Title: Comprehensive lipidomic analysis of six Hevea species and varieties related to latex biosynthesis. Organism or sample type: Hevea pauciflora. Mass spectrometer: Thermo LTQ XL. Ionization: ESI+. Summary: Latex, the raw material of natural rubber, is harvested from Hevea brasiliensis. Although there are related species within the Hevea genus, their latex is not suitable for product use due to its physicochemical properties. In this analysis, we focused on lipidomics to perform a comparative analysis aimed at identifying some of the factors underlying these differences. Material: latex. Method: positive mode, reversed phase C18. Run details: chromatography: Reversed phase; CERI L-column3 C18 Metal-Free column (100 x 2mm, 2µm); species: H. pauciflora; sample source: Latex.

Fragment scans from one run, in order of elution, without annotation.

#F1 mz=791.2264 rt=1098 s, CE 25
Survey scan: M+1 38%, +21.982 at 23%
#Ion m/z  intensity
121.0277  84
213.0534  52
285.1826  19
318.1077  20
585.6677  20
624.2184  21
665.5715  18
791.2236  100

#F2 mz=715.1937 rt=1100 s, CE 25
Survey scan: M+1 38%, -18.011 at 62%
#Ion m/z  intensity
121.0280  89
385.6614  11
411.0335  10
503.3751  13
656.3396  13
697.1851  100

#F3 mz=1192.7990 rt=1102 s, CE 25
#Ion m/z  intensity
195.0445  21
259.1693  100
338.9510  22
374.6707  20
433.0028  22
501.8564  19
666.3755  19
780.9034  26
1014.1857  21
1129.8955  46

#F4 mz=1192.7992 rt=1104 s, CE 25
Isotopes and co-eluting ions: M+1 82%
#Ion m/z  intensity
116.8893  16
259.1685  100
352.8438  17
386.0752  14
669.4493  14
781.5134  15
871.5067  16
872.8496  14
986.8516  16
1129.8756  31

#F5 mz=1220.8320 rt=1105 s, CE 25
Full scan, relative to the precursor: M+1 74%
#Ion m/z  intensity
224.2057  6
259.1680  100
332.3949  6
359.8714  6
811.7953  6
874.3476  6
956.9333  6
1097.7590  6
1129.9211  8
1220.8345  13

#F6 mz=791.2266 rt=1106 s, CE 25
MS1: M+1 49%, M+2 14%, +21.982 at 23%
#Ion m/z  intensity
100.0099  20
121.0276  87
157.0966  21
206.2004  24
213.0535  44
240.7506  26
404.2295  21
624.0706  22
640.0954  22
791.2228  100

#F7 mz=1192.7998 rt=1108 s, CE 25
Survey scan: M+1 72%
#Ion m/z  intensity
247.1925  11
259.1675  100
380.4009  12
464.3203  11
715.3944  13
872.8897  11
1041.3319  13
1106.6730  13
1129.9122  17
1189.2793  11

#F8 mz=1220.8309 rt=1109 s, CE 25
#Ion m/z  intensity
172.9357  5
259.1684  100
390.9932  6
418.3343  6
539.7689  6
549.0627  6
878.3308  6
941.2630  6
1129.9031  11
1220.8387  10

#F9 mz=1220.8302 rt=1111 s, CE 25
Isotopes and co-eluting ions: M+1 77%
#Ion m/z  intensity
169.1925  9
259.1682  100
328.3008  10
348.6885  10
467.0840  11
645.1519  10
645.2169  9
773.5923  9
859.0350  9
1084.9080  9

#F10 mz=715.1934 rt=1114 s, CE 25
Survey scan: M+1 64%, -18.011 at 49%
#Ion m/z  intensity
121.0279  98
186.8324  14
193.1766  15
193.8190  15
329.8083  18
406.7316  16
697.1807  100

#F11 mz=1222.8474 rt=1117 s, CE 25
#Ion m/z  intensity
135.8713  5
259.1676  7
563.2224  3
675.3485  3
729.2896  4
731.4178  4
787.4791  2
841.4066  2
899.6044  2
1222.8461  100

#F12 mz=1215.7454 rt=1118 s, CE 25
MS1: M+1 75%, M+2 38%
#Ion m/z  intensity
135.0824  6
241.1668  1
272.0939  1
1034.6484  1
1129.9066  1
1195.8204  1
1213.7028  1
1215.7443  100

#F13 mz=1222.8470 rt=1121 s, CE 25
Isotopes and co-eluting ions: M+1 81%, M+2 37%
#Ion m/z  intensity
135.8715  6
259.1684  4
563.2269  5
619.2917  3
675.3507  4
729.2864  4
731.4111  6
841.4171  2
843.5396  2
1222.8459  100

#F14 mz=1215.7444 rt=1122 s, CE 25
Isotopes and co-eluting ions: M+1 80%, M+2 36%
#Ion m/z  intensity
135.0824  5
1129.9037  1
1213.7466  1
1215.7446  100

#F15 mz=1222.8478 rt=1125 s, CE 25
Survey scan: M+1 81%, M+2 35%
#Ion m/z  intensity
135.8715  5
259.1674  4
563.2213  4
619.2877  3
675.3470  4
729.2850  3
731.4133  4
787.4664  2
841.4091  3
1222.8455  100

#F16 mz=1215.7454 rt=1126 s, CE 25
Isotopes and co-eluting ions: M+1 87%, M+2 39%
#Ion m/z  intensity
135.0823  5
260.3108  1
394.7914  1
407.3710  1
484.8823  1
529.9058  1
780.0482  1
1129.8914  1
1213.7014  1
1215.7440  100

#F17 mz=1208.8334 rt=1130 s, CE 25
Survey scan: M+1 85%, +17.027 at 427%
#Ion m/z  intensity
102.8722  36
254.7719  40
327.7701  37
431.0013  33
618.9347  43
1106.6226  46
1129.8951  56
1153.8334  40
1208.8246  100

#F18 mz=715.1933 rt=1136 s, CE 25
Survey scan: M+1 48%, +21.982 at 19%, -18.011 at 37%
#Ion m/z  intensity
121.0281  99
162.9387  12
228.8280  12
340.0038  15
452.7303  16
458.0527  13
563.0809  16
697.1818  100
713.2130  19

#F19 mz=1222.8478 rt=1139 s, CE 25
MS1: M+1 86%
#Ion m/z  intensity
212.1661  7
265.8847  9
357.0252  8
373.9502  7
1106.6947  10
1128.0304  8
1129.9221  14
1222.8466  100

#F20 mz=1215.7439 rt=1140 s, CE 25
#Ion m/z  intensity
135.0827  6
191.8829  6
321.6736  6
358.7787  6
519.9713  7
933.6109  5
1084.0898  5
1129.9097  10
1137.9048  6
1215.7446  100

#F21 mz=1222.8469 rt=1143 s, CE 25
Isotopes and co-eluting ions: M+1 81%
#Ion m/z  intensity
443.1258  11
509.4342  11
901.1747  14
936.2946  12
970.9948  13
986.1364  13
1080.5630  13
1129.9156  16
1141.2268  11
1222.8438  100

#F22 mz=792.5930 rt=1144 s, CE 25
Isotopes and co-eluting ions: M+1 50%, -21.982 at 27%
#Ion m/z  intensity
121.0277  18
146.8558  2
321.7235  3
339.7507  3
480.1729  3
694.1603  2
701.7735  3
782.9555  2
787.4271  3
792.5931  100

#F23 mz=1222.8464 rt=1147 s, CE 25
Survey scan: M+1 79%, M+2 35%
#Ion m/z  intensity
104.0696  22
124.1444  21
139.8784  21
145.8448  21
391.9479  24
815.0803  24
905.1943  23
1129.8901  31
1183.6722  26
1222.8447  100

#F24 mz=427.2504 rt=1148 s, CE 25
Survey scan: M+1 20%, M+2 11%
#Ion m/z  intensity
111.0027  4
182.0757  4
229.0002  12
246.9253  5
265.0745  4
278.1758  5
281.0683  7
297.0626  4
319.7491  4
427.2502  100

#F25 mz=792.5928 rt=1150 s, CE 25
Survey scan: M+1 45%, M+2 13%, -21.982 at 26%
#Ion m/z  intensity
100.8611  3
101.0138  3
121.0276  30
198.1468  3
327.0634  3
523.7348  3
566.7308  3
586.5498  3
603.0537  4
792.5929  100

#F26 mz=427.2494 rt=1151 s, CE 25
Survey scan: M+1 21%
#Ion m/z  intensity
205.1126  6
240.8978  5
289.0576  10
293.0352  5
383.7564  4
403.9504  6
405.1409  4
427.2507  100

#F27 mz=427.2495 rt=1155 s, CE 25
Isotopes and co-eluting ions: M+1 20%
#Ion m/z  intensity
108.0232  6
114.0526  7
117.0391  8
198.0970  7
229.0005  10
255.1369  10
311.1657  7
315.3219  8
346.6989  7
427.2501  100

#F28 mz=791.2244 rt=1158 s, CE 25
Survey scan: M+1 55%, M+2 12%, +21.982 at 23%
#Ion m/z  intensity
121.0277  93
177.2116  24
213.0522  41
225.0388  18
329.7964  18
409.1012  21
452.7190  21
550.9451  21
576.4426  17
791.2255  100

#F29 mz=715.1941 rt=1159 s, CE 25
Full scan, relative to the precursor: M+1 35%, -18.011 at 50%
#Ion m/z  intensity
121.0279  93
132.0522  17
190.9685  12
232.0148  11
258.0921  12
491.4066  12
697.1856  100

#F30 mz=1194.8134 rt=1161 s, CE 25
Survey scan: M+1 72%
#Ion m/z  intensity
167.0924  52
225.9964  59
304.7115  53
576.8806  52
619.2811  74
729.2883  100
731.3991  89
785.3423  57
841.3674  50
970.3093  57

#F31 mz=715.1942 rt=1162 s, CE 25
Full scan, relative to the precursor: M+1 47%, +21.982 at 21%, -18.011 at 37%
#Ion m/z  intensity
121.0278  100
128.8688  11
128.8736  11
160.9685  11
357.8753  11
390.3756  14
672.7886  12
694.8143  14
697.1827  91
700.1592  13

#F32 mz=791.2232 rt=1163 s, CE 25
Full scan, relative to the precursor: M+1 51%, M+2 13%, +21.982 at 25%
#Ion m/z  intensity
121.0276  99
155.0833  19
161.8113  21
191.0711  20
213.0525  51
291.9294  18
577.0855  21
631.7378  20
789.2094  35
791.2194  100

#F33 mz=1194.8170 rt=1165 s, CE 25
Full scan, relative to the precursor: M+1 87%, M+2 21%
#Ion m/z  intensity
329.8684  49
563.2259  49
752.2629  40
1038.1779  54
1129.8885  100
1174.5726  52

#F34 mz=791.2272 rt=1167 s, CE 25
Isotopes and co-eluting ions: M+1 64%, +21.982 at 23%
#Ion m/z  intensity
121.0277  100
167.9053  15
213.0540  37
266.3105  16
511.1581  17
533.6779  16
574.2493  15
629.1721  17
697.1783  19
791.2239  81

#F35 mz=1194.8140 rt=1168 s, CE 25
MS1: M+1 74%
#Ion m/z  intensity
264.1512  70
315.9236  67
368.7253  63
563.2263  91
605.2325  68
881.4326  72
934.2466  68
1081.2950  76
1106.6666  100
1129.9187  98

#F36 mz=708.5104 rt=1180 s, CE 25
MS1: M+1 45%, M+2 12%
#Ion m/z  intensity
495.2653  29
551.3282  43
607.3906  55
663.4529  100
708.5109  22

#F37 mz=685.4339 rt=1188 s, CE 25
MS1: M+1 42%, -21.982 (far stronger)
#Ion m/z  intensity
685.1967  1
685.4350  100
685.6750  1

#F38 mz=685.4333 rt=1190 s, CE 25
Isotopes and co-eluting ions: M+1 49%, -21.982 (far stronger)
#Ion m/z  intensity
685.4348  100

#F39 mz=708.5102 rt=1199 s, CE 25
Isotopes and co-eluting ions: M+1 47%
#Ion m/z  intensity
495.2650  31
551.3275  47
607.3897  57
623.3847  3
663.4523  100
708.5100  18

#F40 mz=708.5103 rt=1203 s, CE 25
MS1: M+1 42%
#Ion m/z  intensity
495.2660  26
551.3272  47
607.3895  53
663.4523  100
708.5104  19

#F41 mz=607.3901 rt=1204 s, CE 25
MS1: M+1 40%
#Ion m/z  intensity
183.1559  6
200.9209  5
284.0573  8
431.7475  6
439.2046  22
495.2644  100
551.3256  81
596.9359  7
605.5508  28
607.3891  81

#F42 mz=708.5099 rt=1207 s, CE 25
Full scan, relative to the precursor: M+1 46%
#Ion m/z  intensity
439.1963  2
495.2653  27
551.3266  47
607.3895  59
663.4518  100
708.5103  23

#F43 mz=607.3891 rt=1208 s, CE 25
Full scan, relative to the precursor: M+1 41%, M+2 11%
#Ion m/z  intensity
116.0433  10
243.7393  9
352.6769  9
432.1593  8
439.2023  35
448.2629  10
495.2652  100
551.3259  66
605.5536  48
607.3889  83

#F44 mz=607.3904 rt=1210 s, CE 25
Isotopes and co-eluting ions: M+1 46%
#Ion m/z  intensity
106.9769  14
431.7328  14
439.2066  28
491.4501  13
495.2636  100
498.3113  11
551.3308  76
588.4134  12
605.5529  51
607.3890  81

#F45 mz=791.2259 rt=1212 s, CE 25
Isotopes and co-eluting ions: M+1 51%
#Ion m/z  intensity
121.0278  95
199.1450  14
213.0541  43
294.6805  15
330.7993  16
392.6869  15
481.9901  15
541.9188  14
789.1991  21
791.2250  100

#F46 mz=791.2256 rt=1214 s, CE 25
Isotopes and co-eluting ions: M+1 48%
#Ion m/z  intensity
121.0278  77
163.1147  11
168.8130  12
213.0537  49
261.7917  11
406.2952  13
450.7453  13
675.6210  12
789.1998  22
791.2238  100

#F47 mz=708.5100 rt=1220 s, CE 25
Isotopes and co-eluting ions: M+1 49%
#Ion m/z  intensity
495.2655  7
551.3271  20
607.3899  36
663.4521  100
706.4664  5
708.5176  3

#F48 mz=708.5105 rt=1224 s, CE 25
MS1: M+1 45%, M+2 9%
#Ion m/z  intensity
495.2610  5
551.3282  16
607.3901  31
663.4526  100
706.4647  5
708.5184  3

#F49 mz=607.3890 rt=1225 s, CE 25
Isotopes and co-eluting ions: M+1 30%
#Ion m/z  intensity
108.8446  8
108.9666  8
230.9006  9
489.3225  9
495.2627  24
551.3245  67
552.3241  9
588.1019  8
605.5350  37
607.3904  100

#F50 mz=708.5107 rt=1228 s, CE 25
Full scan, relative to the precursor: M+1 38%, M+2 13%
#Ion m/z  intensity
495.2670  5
551.3286  15
607.3893  32
663.4522  100
706.4460  3
708.5168  4

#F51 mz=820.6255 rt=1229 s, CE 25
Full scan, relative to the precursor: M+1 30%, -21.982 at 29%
#Ion m/z  intensity
169.1525  6
177.0619  7
325.2119  6
333.8584  6
348.0229  7
436.9146  7
514.6172  7
601.4511  6
740.4348  6
820.6231  100

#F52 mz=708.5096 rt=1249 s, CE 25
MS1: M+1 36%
#Ion m/z  intensity
121.9141  17
146.9555  16
252.0358  17
394.3267  19
489.1549  17
507.5043  21
551.3251  32
607.3920  63
663.4506  100
680.5096  19

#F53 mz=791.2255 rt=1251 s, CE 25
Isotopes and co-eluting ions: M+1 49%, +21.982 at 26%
#Ion m/z  intensity
100.1160  14
121.0282  97
213.0540  48
299.0867  15
332.3841  14
389.0736  15
398.7258  15
680.3281  18
789.2156  30
791.2256  100

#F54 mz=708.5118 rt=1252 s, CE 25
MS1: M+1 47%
#Ion m/z  intensity
103.9402  23
136.0262  24
150.1619  26
183.1877  28
359.9927  26
433.6555  24
449.1011  36
527.4800  29
607.3898  76
663.4510  100

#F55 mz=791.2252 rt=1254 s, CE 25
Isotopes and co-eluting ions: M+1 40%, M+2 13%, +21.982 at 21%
#Ion m/z  intensity
121.0279  90
213.0540  54
264.8426  14
299.9724  14
363.9862  15
519.3077  14
545.7959  15
697.1775  17
789.2067  32
791.2216  100

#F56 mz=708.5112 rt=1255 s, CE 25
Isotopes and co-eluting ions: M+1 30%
#Ion m/z  intensity
279.7911  18
381.9904  20
398.7089  20
412.9544  19
414.6585  20
551.3313  26
565.0680  20
607.3901  32
663.4510  100

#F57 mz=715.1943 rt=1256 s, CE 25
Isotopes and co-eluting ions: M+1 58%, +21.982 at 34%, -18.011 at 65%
#Ion m/z  intensity
121.0282  100
143.0145  13
180.8349  13
263.0815  18
280.7666  14
281.7940  13
546.9824  15
549.8632  15
697.1827  91
708.6868  13

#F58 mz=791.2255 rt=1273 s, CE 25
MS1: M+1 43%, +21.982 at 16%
#Ion m/z  intensity
121.0276  88
127.1471  10
169.8395  10
213.0541  40
285.3495  11
396.7245  10
409.0983  10
713.7421  10
789.1970  29
791.2251  100

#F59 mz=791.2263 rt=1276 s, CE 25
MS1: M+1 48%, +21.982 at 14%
#Ion m/z  intensity
100.8584  9
121.0278  79
206.2445  9
213.0528  32
224.9840  9
393.3146  10
697.1779  18
716.5547  11
789.2047  22
791.2256  100

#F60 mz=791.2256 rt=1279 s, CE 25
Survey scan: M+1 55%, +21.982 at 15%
#Ion m/z  intensity
121.0277  79
127.0875  10
149.8228  12
207.2571  12
213.0532  42
587.6956  10
773.2415  12
781.1062  14
789.2161  18
791.2233  100

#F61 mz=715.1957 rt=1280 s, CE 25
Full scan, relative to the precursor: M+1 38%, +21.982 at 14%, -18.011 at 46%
#Ion m/z  intensity
121.0280  100
262.8513  12
289.6960  12
300.3745  12
353.9688  12
438.1309  15
503.2518  14
660.4729  14
673.9578  14
697.1817  99

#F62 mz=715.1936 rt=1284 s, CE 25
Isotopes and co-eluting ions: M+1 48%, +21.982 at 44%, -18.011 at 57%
#Ion m/z  intensity
121.0278  73
165.0878  11
209.0814  11
214.9828  11
422.2386  12
494.1322  11
505.6878  11
589.9456  11
605.7373  12
697.1833  100

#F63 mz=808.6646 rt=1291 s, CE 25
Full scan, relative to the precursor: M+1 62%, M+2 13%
#Ion m/z  intensity
213.0538  55
262.2518  100
628.6012  92
630.6118  16
646.6166  14
716.7156  9
789.2094  51
790.2076  21
803.2267  9
808.6650  76

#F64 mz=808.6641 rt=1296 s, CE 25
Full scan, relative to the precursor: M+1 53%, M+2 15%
#Ion m/z  intensity
203.0715  10
213.0537  65
236.1943  10
262.2526  100
280.2619  10
628.5991  51
630.6201  18
789.2075  58
790.2081  32
808.6669  67

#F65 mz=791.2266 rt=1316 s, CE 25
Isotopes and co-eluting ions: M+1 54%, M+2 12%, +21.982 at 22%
#Ion m/z  intensity
120.0087  11
121.0277  85
213.0548  49
391.7632  10
393.2129  10
409.1916  10
428.8390  10
724.5160  10
789.2166  23
791.2246  100

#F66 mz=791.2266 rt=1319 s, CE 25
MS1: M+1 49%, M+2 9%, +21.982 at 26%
#Ion m/z  intensity
121.0278  57
213.0542  46
299.7186  11
358.6690  11
404.0800  11
504.9911  10
697.1945  16
699.7562  10
789.2130  20
791.2254  100

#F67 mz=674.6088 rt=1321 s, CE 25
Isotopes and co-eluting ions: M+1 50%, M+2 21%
#Ion m/z  intensity
142.9443  100
161.1582  86
221.0731  78
247.3064  74
259.9708  85
416.7053  83
478.9247  83
485.1607  93
498.7138  86

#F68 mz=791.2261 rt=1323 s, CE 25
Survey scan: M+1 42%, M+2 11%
#Ion m/z  intensity
121.0279  100
213.0544  52
225.1472  10
258.7523  12
476.1152  11
536.2994  12
541.9258  14
697.1745  15
789.2099  36
791.2209  88

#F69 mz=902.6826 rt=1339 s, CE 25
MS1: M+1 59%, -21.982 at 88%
#Ion m/z  intensity
110.9386  1
161.9215  1
655.6076  2
889.4854  2
902.6816  100

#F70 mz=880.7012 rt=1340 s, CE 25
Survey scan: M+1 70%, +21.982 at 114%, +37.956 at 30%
#Ion m/z  intensity
135.1296  48
166.0313  45
282.1277  49
329.0951  49
394.0520  47
582.6217  56
669.1753  48
793.2777  50
851.5485  45
878.6796  100

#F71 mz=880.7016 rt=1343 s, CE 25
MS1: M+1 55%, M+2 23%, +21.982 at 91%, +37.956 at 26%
#Ion m/z  intensity
165.9302  78
290.8463  79
309.7496  92
389.7304  80
397.3789  100
429.3321  81
487.4877  96
643.8365  87
693.2196  85
732.8449  83

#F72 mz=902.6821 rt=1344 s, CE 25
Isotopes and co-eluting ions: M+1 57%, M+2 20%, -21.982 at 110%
#Ion m/z  intensity
101.9820  2
103.9007  2
123.1405  2
339.2982  1
377.0636  1
393.4315  1
419.0985  1
539.3090  1
816.7086  1
902.6811  100

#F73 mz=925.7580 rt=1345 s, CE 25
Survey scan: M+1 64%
#Ion m/z  intensity
148.8529  100
169.0422  80
212.8497  96
233.0643  77
262.7491  86
335.9956  93
356.7564  100
370.1955  85
664.3145  95

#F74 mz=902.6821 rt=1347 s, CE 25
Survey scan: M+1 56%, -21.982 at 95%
#Ion m/z  intensity
109.9700  2
261.2673  2
280.7394  3
370.2186  2
521.1487  2
527.0688  2
541.6329  2
902.6807  100

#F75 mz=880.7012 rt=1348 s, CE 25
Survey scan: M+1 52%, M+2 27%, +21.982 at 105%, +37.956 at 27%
#Ion m/z  intensity
140.8333  25
166.0987  27
225.1315  27
329.9803  23
426.3937  22
528.8875  27
878.7003  100

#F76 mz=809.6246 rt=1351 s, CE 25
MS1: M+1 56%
#Ion m/z  intensity
111.9054  2
213.0541  19
321.6793  3
379.2375  3
442.6617  3
729.8674  3
789.2061  7
790.2090  10
809.6247  100

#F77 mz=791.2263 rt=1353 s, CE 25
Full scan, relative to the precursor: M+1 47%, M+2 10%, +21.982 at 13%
#Ion m/z  intensity
121.0279  70
213.0542  37
233.9180  7
286.0586  11
425.1789  8
694.5795  8
697.1791  19
789.2072  21
789.6190  43
791.2241  100

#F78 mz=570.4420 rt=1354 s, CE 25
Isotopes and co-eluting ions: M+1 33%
#Ion m/z  intensity
115.0830  5
156.0688  4
167.1752  4
364.2766  14
570.4429  100

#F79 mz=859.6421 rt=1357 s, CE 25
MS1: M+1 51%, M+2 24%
#Ion m/z  intensity
108.9721  2
166.1088  2
219.0897  2
293.9642  2
511.4617  2
635.3224  2
749.6476  2
765.9485  2
814.9655  2
859.6393  100

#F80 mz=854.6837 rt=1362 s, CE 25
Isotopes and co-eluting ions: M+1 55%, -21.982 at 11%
#Ion m/z  intensity
170.0506  32
287.7232  32
317.3413  38
378.7933  33
395.3665  100
403.2639  32
473.9568  32
625.1115  32
729.2673  40
828.0817  33

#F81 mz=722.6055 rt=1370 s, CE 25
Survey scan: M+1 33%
#Ion m/z  intensity
115.9367  33
220.0180  33
229.7820  33
293.0337  32
371.7893  36
392.9510  35
522.4703  37
540.0867  36
622.7612  36
722.6015  100

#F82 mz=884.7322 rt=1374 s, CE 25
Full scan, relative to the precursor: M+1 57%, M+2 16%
#Ion m/z  intensity
121.0277  99
197.8274  32
198.1260  32
208.0931  31
213.0547  100
278.8571  34
397.3904  43
538.4775  31
629.1042  35
874.7797  45

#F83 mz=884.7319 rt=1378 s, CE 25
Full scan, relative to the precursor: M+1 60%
#Ion m/z  intensity
121.0278  100
127.1708  24
213.0542  96
397.3869  29
466.6756  25
672.2607  27
697.1981  29
698.1816  26
779.7928  26
805.8406  26

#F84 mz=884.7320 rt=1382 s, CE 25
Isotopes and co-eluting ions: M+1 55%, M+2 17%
#Ion m/z  intensity
121.0277  100
123.9140  24
126.0536  40
168.0647  48
213.0533  58
281.1680  28
397.3812  69
449.0232  24
468.3289  75
697.1847  35

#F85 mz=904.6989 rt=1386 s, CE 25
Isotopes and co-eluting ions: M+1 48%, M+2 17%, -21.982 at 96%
#Ion m/z  intensity
130.9187  1
147.1712  1
234.8767  1
382.1086  2
527.3279  2
553.5530  1
599.6963  1
815.7917  1
902.6467  3
904.6958  100

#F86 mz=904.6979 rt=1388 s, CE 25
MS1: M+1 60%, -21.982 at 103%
#Ion m/z  intensity
164.1415  2
185.0734  1
220.1538  2
360.0212  1
426.1881  1
473.7234  1
514.7603  1
683.7520  1
904.6960  100

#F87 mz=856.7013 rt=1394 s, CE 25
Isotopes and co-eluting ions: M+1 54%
#Ion m/z  intensity
171.9901  18
310.7187  18
313.6610  20
397.3817  100
405.8562  20
525.6439  17
565.9023  18
572.2420  20
648.8211  18
682.9058  17

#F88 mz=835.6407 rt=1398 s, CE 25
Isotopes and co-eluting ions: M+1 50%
#Ion m/z  intensity
171.1625  2
423.8553  2
425.8020  2
503.0341  2
503.7663  2
593.7365  2
647.4706  14
670.8477  2
835.6391  100

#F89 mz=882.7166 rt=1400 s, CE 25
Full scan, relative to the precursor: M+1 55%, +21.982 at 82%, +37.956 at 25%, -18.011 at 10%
#Ion m/z  intensity
121.0274  91
130.9238  34
213.0536  100
301.8065  39
470.3704  46
574.8881  38
647.4667  65
653.4009  38
701.2179  35

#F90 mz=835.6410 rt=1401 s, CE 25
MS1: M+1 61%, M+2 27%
#Ion m/z  intensity
122.1648  3
151.1671  3
152.9244  3
401.6767  3
425.3549  3
596.1838  3
835.6380  100

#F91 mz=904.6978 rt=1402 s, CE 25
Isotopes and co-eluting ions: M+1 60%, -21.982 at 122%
#Ion m/z  intensity
108.9068  2
173.8393  2
285.6871  2
332.2796  2
481.3178  3
585.4576  3
647.4718  4
704.1837  3
904.6953  100

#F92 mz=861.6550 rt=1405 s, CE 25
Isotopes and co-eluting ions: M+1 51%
#Ion m/z  intensity
168.0011  2
191.0022  2
194.7824  2
291.3347  2
295.7148  2
486.1158  2
569.7457  2
647.4698  11
814.7146  2
861.6545  100

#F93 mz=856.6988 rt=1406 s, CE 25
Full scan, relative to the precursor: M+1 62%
#Ion m/z  intensity
190.2448  37
245.9713  38
328.7141  38
362.1647  37
395.3642  52
397.3820  70
436.5317  42
539.5504  40
647.4702  65
854.6280  100

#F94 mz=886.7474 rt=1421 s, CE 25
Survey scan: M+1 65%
#Ion m/z  intensity
121.0288  67
143.9238  40
186.0636  44
267.0795  44
351.3799  46
397.3807  94
570.5025  46
647.4760  100
711.6011  47
884.2685  67

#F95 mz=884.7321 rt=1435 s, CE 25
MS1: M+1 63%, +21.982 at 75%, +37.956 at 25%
#Ion m/z  intensity
121.0276  100
168.0649  32
213.0532  66
300.2635  20
304.0947  20
394.1909  21
397.3809  34
470.3496  72
647.4813  45
698.1844  23

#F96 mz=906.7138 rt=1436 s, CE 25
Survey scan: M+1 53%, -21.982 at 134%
#Ion m/z  intensity
100.8572  3
199.8705  1
229.2752  1
273.0235  1
290.8238  1
586.4218  1
721.7018  1
786.3309  1
904.7004  2
906.7120  100

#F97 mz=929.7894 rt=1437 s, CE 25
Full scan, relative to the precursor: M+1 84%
#Ion m/z  intensity
106.9699  22
133.8566  22
192.0554  22
248.0130  22
309.7920  21
333.0729  100
418.1217  25
647.4620  34
779.5482  22
910.2317  35

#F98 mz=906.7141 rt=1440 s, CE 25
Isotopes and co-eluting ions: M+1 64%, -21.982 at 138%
#Ion m/z  intensity
100.8572  3
105.0025  1
393.8677  1
588.8281  1
676.0779  1
708.0140  1
861.6927  1
879.4348  1
904.7052  2
906.7123  100

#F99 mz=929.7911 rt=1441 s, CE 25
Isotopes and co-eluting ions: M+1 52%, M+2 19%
#Ion m/z  intensity
188.9141  32
222.0506  28
293.8316  27
333.0748  100
344.8065  29
589.5896  29
686.1024  31
735.6046  29
909.2183  50
910.2433  47

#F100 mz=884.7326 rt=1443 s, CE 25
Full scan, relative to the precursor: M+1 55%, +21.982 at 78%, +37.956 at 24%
#Ion m/z  intensity
121.0277  92
168.0643  29
200.8650  23
213.0536  100
426.1652  21
433.7599  21
470.3430  36
695.4796  22
727.8817  24
789.2155  23
